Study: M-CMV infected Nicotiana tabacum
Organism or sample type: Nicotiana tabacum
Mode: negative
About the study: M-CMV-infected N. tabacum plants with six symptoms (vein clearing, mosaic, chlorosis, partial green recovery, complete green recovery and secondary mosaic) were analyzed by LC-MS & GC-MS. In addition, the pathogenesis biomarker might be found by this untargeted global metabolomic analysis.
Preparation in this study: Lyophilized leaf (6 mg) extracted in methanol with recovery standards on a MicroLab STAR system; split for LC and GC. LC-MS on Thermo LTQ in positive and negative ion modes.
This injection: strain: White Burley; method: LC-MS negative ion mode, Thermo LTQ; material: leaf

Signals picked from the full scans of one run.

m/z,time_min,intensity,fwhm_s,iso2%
282.1,1.26,7.5e2,3,-
436.2,1.27,6.1e2,4,-
216.1,1.27,5.6e2,6,-
418.2,1.27,5.2e2,3,-
173.1,1.27,2.1e3,3,-
373.2,1.27,1.5e3,3,-
503.1,1.27,1.0e3,5,-
349.3,1.27,5.1e2,4,-
327.9,1.27,4.8e2,5,-
222.1,1.28,1.8e3,5,-
217.1,1.29,2.2e3,3,-
86.4,1.29,1.2e3,9,-
467.3,1.29,7.6e2,3,-
360.2,1.29,7.3e2,3,-
323.1,1.30,5.1e2,4,-
300.1,1.31,4.8e2,8,-
170.1,1.32,2.1e3,4,-
462.1,1.32,5.1e2,4,-
329.0,1.33,4.0e3,3,5
260.7,1.33,3.1e3,2,-
361.0,1.33,2.5e3,2,16
285.2,1.33,1.4e3,2,-
142.1,1.33,1.4e3,2,-
247.1,1.33,1.4e3,3,-
353.1,1.33,9.9e2,3,-
611.0,1.33,5.3e2,3,-
421.2,1.33,5.3e2,3,-
314.3,1.33,5.1e2,7,-
176.3,1.33,4.8e2,7,-
311.1,1.34,1.9e3,3,-
385.1,1.35,1.1e3,2,-
662.0,1.35,6.4e2,3,26
411.1,1.35,5.5e2,4,-
404.3,1.35,5.1e2,2,-
137.1,1.36,3.4e3,2,-
234.2,1.36,2.4e3,2,-
254.4,1.36,1.8e3,26,-
405.2,1.36,1.5e3,2,-
200.1,1.36,1.0e3,3,-
327.0,1.37,1.6e3,2,-
284.2,1.37,1.5e3,2,-
315.0,1.37,1.4e3,4,-
299.2,1.37,9.0e2,3,-
313.1,1.37,7.5e2,2,-
509.2,1.37,6.6e2,2,-
433.2,1.37,6.3e2,2,-
399.2,1.38,1.7e3,1,-
415.1,1.38,1.1e3,2,-
533.4,1.38,5.9e2,2,-
192.2,1.38,2.9e3,5,-
250.8,1.38,2.1e3,2,-
267.0,1.38,1.8e3,2,-
294.9,1.38,1.3e3,2,-
423.3,1.38,1.0e3,3,28
381.1,1.38,9.0e2,3,-
305.0,1.38,8.6e2,4,-
265.1,1.38,8.1e2,3,-
273.1,1.38,6.5e2,4,-
321.1,1.38,6.1e2,2,-
366.3,1.38,5.6e2,2,-
712.3,1.38,4.9e2,3,-
249.1,1.39,2.9e3,2,-
419.2,1.39,2.6e3,2,-
344.2,1.39,2.6e3,2,-
205.0,1.39,2.5e3,3,-
178.3,1.39,1.9e3,4,-
236.1,1.39,1.6e3,2,-
221.1,1.39,1.2e3,2,-
309.1,1.39,1.1e3,2,-
253.2,1.39,9.7e2,17,-
319.3,1.39,9.5e2,2,-
206.2,1.39,8.5e2,4,-
375.1,1.39,8.4e2,3,-
497.3,1.39,7.3e2,3,-
418.2,1.39,6.0e2,5,-
266.2,1.39,5.0e2,3,-
250.3,1.40,1.7e3,5,-
222.2,1.40,1.5e3,4,-
345.2,1.40,1.0e3,3,-
294.2,1.40,9.4e2,1,-
248.2,1.40,8.8e2,4,-
226.2,1.40,7.7e2,3,-
301.2,1.40,7.0e2,4,-
364.2,1.40,5.0e2,2,-
247.2,1.41,8.9e2,2,-
404.1,1.41,4.9e2,3,-
355.1,1.42,2.8e3,1,-
323.1,1.42,1.6e3,4,-
439.2,1.42,7.2e2,2,-
727.3,1.42,6.3e2,2,-
359.2,1.42,5.4e2,3,-
204.1,1.42,5.3e2,4,-
437.1,1.42,2.3e3,2,-
254.2,1.42,1.9e3,5,-
302.1,1.42,9.9e2,2,-
436.4,1.42,9.7e2,2,-
240.1,1.42,7.9e2,2,-
317.3,1.42,7.0e2,5,-
274.1,1.42,5.9e2,3,-
300.1,1.43,1.2e3,2,-
